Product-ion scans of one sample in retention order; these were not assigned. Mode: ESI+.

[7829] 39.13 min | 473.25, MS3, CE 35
strong (>30%): 329.190 437.208 455.068
medium (5-30%): 203.054 237.852 292.403 299.061 307.756 310.450 311.279 312.102 339.059 341.129 343.245 369.212 374.797 382.053 407.381 411.075 429.456 441.457 466.320

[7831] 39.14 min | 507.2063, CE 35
strong (>30%): 489.223
medium (5-30%): 309.165 327.272 344.851 453.122 471.097 488.326
weak (<5%): 302.144

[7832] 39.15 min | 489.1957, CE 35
strong (>30%): 291.075 309.152 327.154 345.131 453.337 471.327
medium (5-30%): 183.046 200.931 245.139 435.290 452.726
weak (<5%): 164.939 423.055

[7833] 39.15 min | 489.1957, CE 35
strong (>30%): 329.094 347.006 455.137 473.195
medium (5-30%): 185.144 293.040 311.311 437.238 454.124
weak (<5%): 327.389 371.269

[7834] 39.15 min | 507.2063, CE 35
strong (>30%): 490.129
medium (5-30%): 202.035 346.248 424.311 472.418 499.769
weak (<5%): 309.328 344.187 491.327

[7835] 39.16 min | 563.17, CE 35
strong (>30%): 544.366 545.335
medium (5-30%): 360.406 375.015 382.117 382.990 401.351 462.057 472.507 473.398 479.290 491.226 499.582 553.487
weak (<5%): 315.122 364.084 396.042 411.891 430.251 478.324 527.532 540.985

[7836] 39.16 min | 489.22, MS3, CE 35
strong (>30%): 309.230 327.148
medium (5-30%): 182.978 200.813 263.313 291.042 344.384 345.114 392.054 444.079 445.074 453.301 471.248
weak (<5%): 148.980 268.154 302.556 433.483 441.274

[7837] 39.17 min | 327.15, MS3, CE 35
strong (>30%): 127.093 164.838 182.993 309.199
medium (5-30%): 137.049 147.000 155.312 201.163 243.165 245.377 263.202 278.648 290.998

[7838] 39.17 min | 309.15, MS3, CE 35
strong (>30%): 291.088
medium (5-30%): 149.034 155.005 162.989 165.073 166.961 173.122 183.090 207.081 215.137 217.233 233.197 245.131 263.035 272.697
weak (<5%): 108.999 111.056 135.035

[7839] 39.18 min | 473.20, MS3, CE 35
strong (>30%): 455.245
medium (5-30%): 226.048 310.794 345.065 395.118 400.109 407.250 429.396 431.148 456.157
weak (<5%): 229.440 347.395 435.657 437.221 442.981

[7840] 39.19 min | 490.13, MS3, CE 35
strong (>30%): 309.992 424.247 454.287 472.184
medium (5-30%): 152.159 194.836 210.305 226.088 327.146 329.053 346.347 364.440 377.282 404.040 408.772 434.575 446.473 453.193
weak (<5%): 292.310

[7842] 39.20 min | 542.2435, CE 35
strong (>30%): 399.198 427.308 489.231 506.933
medium (5-30%): 296.146 314.258 409.328 429.209 471.096 495.921 524.162 524.807 525.469
weak (<5%): 332.318

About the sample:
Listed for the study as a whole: food metagenome, blank sample
Mass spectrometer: LTQ-FT (Thermo Fisher Scientific)
Sample: organism: food metagenome; food: Honey
Project: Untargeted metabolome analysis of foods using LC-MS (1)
